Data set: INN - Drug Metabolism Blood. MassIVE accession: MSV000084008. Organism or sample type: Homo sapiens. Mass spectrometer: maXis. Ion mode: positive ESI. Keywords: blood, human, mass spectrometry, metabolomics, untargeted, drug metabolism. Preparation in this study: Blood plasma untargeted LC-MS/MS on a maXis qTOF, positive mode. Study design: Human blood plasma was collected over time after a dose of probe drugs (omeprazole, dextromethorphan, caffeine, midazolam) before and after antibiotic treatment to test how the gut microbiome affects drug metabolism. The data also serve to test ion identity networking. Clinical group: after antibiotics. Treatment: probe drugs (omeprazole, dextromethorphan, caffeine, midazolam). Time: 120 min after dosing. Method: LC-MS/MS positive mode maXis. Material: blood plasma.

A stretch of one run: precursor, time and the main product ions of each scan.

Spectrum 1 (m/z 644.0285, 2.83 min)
642.324 / 37
641.339 / 59
624.355 / 87
622.035 / 37
620.911 / 100
589.946 / 46
568.188 / 43
510.184 / 54
505.103 / 57
490.798 / 41
470.067 / 61
463.151 / 96
424.155 / 65
413.165 / 46
384.920 / 39
206.931 / 54
165.078 / 61

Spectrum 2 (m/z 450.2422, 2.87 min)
450.244 / 100
429.008 / 8
427.957 / 11
395.378 / 15
393.101 / 12
389.984 / 12
359.244 / 10
346.908 / 7
324.893 / 8
320.824 / 9
306.883 / 8
302.782 / 11
295.016 / 8
270.960 / 9
269.136 / 7
267.114 / 6
255.187 / 11
241.158 / 6
230.905 / 11
135.000 / 7

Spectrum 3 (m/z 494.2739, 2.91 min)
494.267 / 100
483.277 / 10
468.795 / 6
450.976 / 5
450.871 / 7
410.059 / 19
407.492 / 10
404.827 / 8
384.023 / 7
334.870 / 7
326.823 / 8
319.028 / 8
291.028 / 6
288.902 / 7
274.030 / 7
188.105 / 15
133.054 / 12

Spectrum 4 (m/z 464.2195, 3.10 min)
464.218 / 100
444.912 / 5
431.302 / 4
420.222 / 6
391.185 / 4
384.457 / 4
382.652 / 6
381.822 / 4
376.159 / 7
373.990 / 4
368.048 / 4
365.998 / 5
344.697 / 5
343.166 / 5
340.131 / 4
333.179 / 5
297.126 / 24
289.159 / 5
288.160 / 18
215.057 / 4
175.037 / 4
146.095 / 5

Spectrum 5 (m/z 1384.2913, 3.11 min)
1382.040 / 22
1377.638 / 22
1377.477 / 26
1376.336 / 25
1375.164 / 21
1372.418 / 22
1365.848 / 23
1365.631 / 27
1337.326 / 22
1335.396 / 24
1229.666 / 24
1215.248 / 21
1163.936 / 31
657.229 / 20
366.139 / 56
274.089 / 100
256.082 / 21
204.091 / 66
197.044 / 31
168.070 / 45
167.031 / 21
138.055 / 27

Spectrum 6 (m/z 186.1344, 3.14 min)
186.131 / 28
181.119 / 13
180.983 / 8
169.018 / 5
165.109 / 7
164.126 / 17
163.116 / 100
145.105 / 39
127.092 / 15
117.982 / 9
84.958 / 7
79.024 / 13
77.008 / 11
75.026 / 6

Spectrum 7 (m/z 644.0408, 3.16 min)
641.246 / 64
622.017 / 62
609.176 / 53
586.864 / 68
555.588 / 49
545.804 / 64
514.024 / 62
510.822 / 51
472.312 / 77
460.825 / 66
452.287 / 83
448.307 / 53
430.836 / 51
430.290 / 100
429.981 / 49
322.148 / 51
301.110 / 49
262.910 / 74
245.165 / 53
243.940 / 70
217.023 / 58
161.027 / 75

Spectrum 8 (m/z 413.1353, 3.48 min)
413.131 / 19
411.302 / 9
411.215 / 7
371.124 / 5
353.161 / 6
339.262 / 8
334.917 / 6
332.217 / 5
299.139 / 7
287.136 / 7
266.155 / 7
257.127 / 7
255.214 / 6
234.114 / 7
216.866 / 6
208.788 / 11
202.164 / 6
197.131 / 7
149.130 / 8
147.117 / 7
142.939 / 100
80.947 / 6

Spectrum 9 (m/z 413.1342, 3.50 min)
413.137 / 15
411.304 / 7
402.095 / 8
353.078 / 7
327.214 / 11
317.064 / 8
293.180 / 9
280.918 / 7
280.840 / 7
253.077 / 7
251.069 / 8
142.939 / 100
128.956 / 7
80.953 / 7

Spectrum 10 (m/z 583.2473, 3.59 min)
581.329 / 39
553.207 / 27
522.859 / 25
519.255 / 32
518.317 / 24
503.339 / 29
501.154 / 37
498.053 / 43
493.090 / 40
490.530 / 24
426.928 / 30
389.059 / 27
387.331 / 26
342.831 / 42
317.130 / 26
301.135 / 33
297.121 / 100
269.138 / 27
254.140 / 35
155.029 / 33
133.087 / 30
114.961 / 39

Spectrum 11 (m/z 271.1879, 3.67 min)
271.190 / 100
269.151 / 4
266.907 / 4
256.266 / 12
195.137 / 4
173.174 / 3
156.952 / 4
150.933 / 6

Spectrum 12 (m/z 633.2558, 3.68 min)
633.255 / 100
589.144 / 3
553.995 / 3
529.306 / 4
515.227 / 7
429.168 / 11
427.151 / 17
411.172 / 3
386.168 / 3
327.138 / 7
302.165 / 3
302.121 / 3
301.116 / 12
300.141 / 15
299.139 / 43
299.103 / 6
255.114 / 5
241.096 / 3
205.099 / 4
192.890 / 4
126.087 / 3
83.012 / 3
